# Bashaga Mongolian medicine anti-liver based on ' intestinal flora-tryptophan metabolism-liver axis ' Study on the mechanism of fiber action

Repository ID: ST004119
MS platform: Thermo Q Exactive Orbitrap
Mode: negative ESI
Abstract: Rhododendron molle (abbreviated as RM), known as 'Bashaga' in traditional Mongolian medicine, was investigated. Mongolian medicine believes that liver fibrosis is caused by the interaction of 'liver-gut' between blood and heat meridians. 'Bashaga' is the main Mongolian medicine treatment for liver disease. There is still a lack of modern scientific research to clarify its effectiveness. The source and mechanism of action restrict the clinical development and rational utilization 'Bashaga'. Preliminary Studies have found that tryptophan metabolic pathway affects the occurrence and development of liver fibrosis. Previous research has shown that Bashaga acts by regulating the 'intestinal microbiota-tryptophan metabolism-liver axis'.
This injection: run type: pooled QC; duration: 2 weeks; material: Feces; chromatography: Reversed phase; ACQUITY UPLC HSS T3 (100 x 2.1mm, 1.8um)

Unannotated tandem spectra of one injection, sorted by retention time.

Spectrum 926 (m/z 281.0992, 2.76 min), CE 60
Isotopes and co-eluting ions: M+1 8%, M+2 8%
61.9870|100; 79.9557|10; 80.9636|30; 81.0442|11; 108.0719|7; 218.9157|7

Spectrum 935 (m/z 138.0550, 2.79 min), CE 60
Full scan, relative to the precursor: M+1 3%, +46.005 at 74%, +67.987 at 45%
54.6099|56; 58.0335|56; 84.5676|59; 92.3444|100; 127.7844|65

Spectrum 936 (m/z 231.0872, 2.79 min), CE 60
59.0123|49; 66.0334|14; 71.0120|17; 79.9559|100; 80.9636|53; 82.0285|19; 83.0487|11; 85.0280|59; 94.0282|25; 99.9242|60; 130.0866|15

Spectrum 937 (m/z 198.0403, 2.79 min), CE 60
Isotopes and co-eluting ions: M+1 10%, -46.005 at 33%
61.9869|19; 77.8723|3; 81.0204|16; 82.0284|100; 103.9189|3; 114.9508|3; 121.1589|2

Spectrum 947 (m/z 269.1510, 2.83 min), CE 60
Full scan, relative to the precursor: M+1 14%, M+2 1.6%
52.0112|41; 54.9506|36; 58.0284|64; 66.0336|45; 79.9557|100; 80.9639|57; 96.9588|64

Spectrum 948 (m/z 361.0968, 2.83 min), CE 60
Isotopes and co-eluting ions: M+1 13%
61.9869|18; 79.9558|22; 80.9637|100; 132.0447|5; 187.2346|4

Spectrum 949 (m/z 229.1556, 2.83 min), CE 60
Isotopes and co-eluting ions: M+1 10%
79.9558|100; 80.9638|93; 139.0997|26; 204.1546|23

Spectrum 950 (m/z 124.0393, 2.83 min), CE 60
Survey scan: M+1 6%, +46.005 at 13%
70.2485|64; 70.3986|50; 73.3569|59; 82.0281|91; 87.9237|100; 95.1998|61

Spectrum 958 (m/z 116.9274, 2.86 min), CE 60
99.9244|100; 100.9244|9; 116.9271|16

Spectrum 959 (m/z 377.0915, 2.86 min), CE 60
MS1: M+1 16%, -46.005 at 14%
61.9869|22; 79.9560|100; 80.9637|78; 96.9586|10; 282.2410|10

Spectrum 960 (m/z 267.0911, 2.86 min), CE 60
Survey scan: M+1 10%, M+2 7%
59.0097|2; 79.9559|100; 80.9637|15; 84.9450|2

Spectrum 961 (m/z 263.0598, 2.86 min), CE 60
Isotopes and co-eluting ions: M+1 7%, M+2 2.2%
58.0344|5; 79.9558|44; 80.9637|100; 100.0963|6; 138.0214|6

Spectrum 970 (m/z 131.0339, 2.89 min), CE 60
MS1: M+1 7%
50.4878|9; 56.7599|8; 69.0331|9; 73.7323|9; 78.5443|11; 81.7858|11; 87.0437|100; 92.3414|21; 101.7383|10; 123.3356|9

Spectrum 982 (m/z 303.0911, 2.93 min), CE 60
52.0193|2; 57.0328|2; 79.9559|41; 80.9637|100; 96.9040|3; 141.1028|3; 206.1754|3

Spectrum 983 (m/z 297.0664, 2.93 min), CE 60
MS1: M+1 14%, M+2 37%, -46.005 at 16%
59.0106|18; 61.9867|33; 79.9561|41; 80.9153|17; 80.9636|26; 89.9238|20; 92.0240|100; 96.9583|28; 108.0191|40; 126.0297|66; 135.0298|43; 142.9806|20; 246.3104|18; 278.8536|17

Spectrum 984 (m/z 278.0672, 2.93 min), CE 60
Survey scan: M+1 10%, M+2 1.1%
53.9531|13; 61.9868|14; 65.0719|15; 79.9559|94; 80.9635|86; 87.9242|23; 131.0364|69; 132.0444|100; 144.0447|66; 160.0394|84; 173.0475|73; 174.0551|86; 186.0545|59

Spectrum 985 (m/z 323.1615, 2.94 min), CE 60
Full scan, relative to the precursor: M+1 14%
61.9870|15; 62.9309|9; 79.9560|84; 80.9637|42; 96.9588|43; 122.0472|100; 123.0556|68; 133.0387|11; 148.1180|12; 185.1407|9; 204.8867|10

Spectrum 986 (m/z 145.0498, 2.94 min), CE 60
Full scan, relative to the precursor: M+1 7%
68.7332|12; 69.6535|14; 81.0332|100; 83.0488|23; 85.9284|19; 92.3412|18; 102.7620|14; 106.3448|14; 113.2857|14

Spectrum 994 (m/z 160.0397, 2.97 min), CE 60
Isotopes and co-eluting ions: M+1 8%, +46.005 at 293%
61.9869|100; 85.0645|28; 142.8906|14

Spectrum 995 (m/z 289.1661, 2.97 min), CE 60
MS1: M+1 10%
59.0123|16; 79.9559|100; 80.8942|6; 80.9637|65; 85.0886|6; 144.1690|7; 251.7251|7

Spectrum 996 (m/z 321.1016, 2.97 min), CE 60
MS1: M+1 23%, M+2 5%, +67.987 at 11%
79.9561|62; 80.9637|100; 96.9587|29; 124.9953|6

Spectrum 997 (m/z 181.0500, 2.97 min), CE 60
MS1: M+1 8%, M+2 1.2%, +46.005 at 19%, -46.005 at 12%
61.9869|100; 66.0335|6; 72.9915|15; 73.0817|6; 87.9239|60; 103.9190|9; 104.9266|43; 108.0445|8; 134.0358|51; 135.0442|8

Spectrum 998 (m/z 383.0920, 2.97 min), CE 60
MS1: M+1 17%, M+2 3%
61.9868|34; 65.9639|15; 79.9558|100; 80.9636|100; 113.0148|21; 217.1975|18; 267.9330|16; 300.7935|16

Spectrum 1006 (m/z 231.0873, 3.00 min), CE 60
59.0125|36; 79.9560|85; 80.9638|100; 94.0649|98; 99.9246|100; 213.0315|39

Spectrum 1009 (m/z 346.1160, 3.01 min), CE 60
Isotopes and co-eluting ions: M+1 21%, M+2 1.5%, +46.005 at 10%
61.9869|26; 79.9560|100; 195.2430|29; 258.1283|26

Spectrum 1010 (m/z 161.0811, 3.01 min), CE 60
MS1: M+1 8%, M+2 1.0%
53.9417|6; 57.8967|8; 61.9869|100; 71.0487|10; 85.0643|44; 99.9236|8; 117.1462|7; 118.0285|33; 140.9408|8

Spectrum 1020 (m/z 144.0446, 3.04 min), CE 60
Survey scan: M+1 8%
91.1032|2; 116.0492|71; 117.0526|8; 122.0711|2; 144.0443|100

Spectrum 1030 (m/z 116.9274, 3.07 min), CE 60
71.0487|7; 99.9245|100; 100.9246|10; 116.9272|13

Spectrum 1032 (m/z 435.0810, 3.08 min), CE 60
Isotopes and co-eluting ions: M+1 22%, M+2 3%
56.9835|5; 70.0736|6; 79.9559|16; 80.9635|14; 96.9586|30; 118.0282|12; 120.0439|26; 132.0439|15; 134.0600|17; 147.0316|53; 159.0315|38; 160.0393|100; 162.0553|84; 212.8726|7; 213.7767|7; 345.3784|8

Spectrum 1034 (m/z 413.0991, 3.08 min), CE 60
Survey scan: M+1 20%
61.9866|25; 79.9559|83; 80.9636|40; 118.0289|33; 120.0441|24; 129.8520|22; 147.0322|47; 160.0389|37; 162.0552|100; 231.7394|20; 271.3357|22

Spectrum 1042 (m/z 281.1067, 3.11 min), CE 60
69.3129|6; 79.9559|100; 80.9638|13; 87.5998|7; 92.3425|28; 96.9588|15

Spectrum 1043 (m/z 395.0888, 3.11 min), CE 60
57.0766|14; 61.9869|100; 68.9188|17; 79.9560|40; 80.9637|30; 151.0889|16; 392.4611|17

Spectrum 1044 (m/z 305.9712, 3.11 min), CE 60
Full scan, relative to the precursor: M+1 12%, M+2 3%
79.9556|16; 80.9637|15; 96.9586|13; 104.0491|3; 118.0285|12; 119.0487|3; 131.0361|5; 132.0443|23; 134.0601|7; 142.0280|3; 144.0444|13; 147.0315|27; 159.0314|5; 160.0393|100; 161.0429|5; 162.0549|4; 202.9673|4; 215.9753|10

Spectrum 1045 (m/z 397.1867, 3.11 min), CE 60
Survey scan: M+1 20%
61.9869|100; 79.9560|33; 80.9637|39; 106.1441|18; 202.1886|16; 362.6560|19

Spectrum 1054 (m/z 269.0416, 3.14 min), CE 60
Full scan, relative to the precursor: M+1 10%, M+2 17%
59.0127|3; 61.9869|100; 79.9557|4; 80.9635|4; 81.0769|3; 91.0292|3; 190.8075|3; 203.1207|3; 254.2775|3

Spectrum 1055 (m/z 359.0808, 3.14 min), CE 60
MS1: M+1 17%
59.0124|7; 61.9867|6; 79.9559|58; 80.9637|100; 95.9057|6; 122.0353|8; 232.1596|7; 260.8158|7; 317.8475|7

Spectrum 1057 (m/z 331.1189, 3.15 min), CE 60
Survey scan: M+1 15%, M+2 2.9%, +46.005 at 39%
55.0364|8; 79.9558|64; 80.9636|50; 81.0333|100; 91.0536|11; 109.0283|12; 118.8664|10; 122.0357|18; 147.0439|12; 275.8895|12

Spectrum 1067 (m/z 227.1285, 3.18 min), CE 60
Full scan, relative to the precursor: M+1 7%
65.7040|42; 79.9558|92; 92.3405|100; 92.3456|41; 103.3983|37; 144.5179|47; 166.2644|44

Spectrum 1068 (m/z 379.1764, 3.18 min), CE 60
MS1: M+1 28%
61.9869|100; 73.0279|32; 79.9557|31; 80.9638|44; 270.8859|17

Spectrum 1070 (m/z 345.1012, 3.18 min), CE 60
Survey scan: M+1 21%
55.0405|8; 63.0675|8; 79.9558|78; 80.9638|100
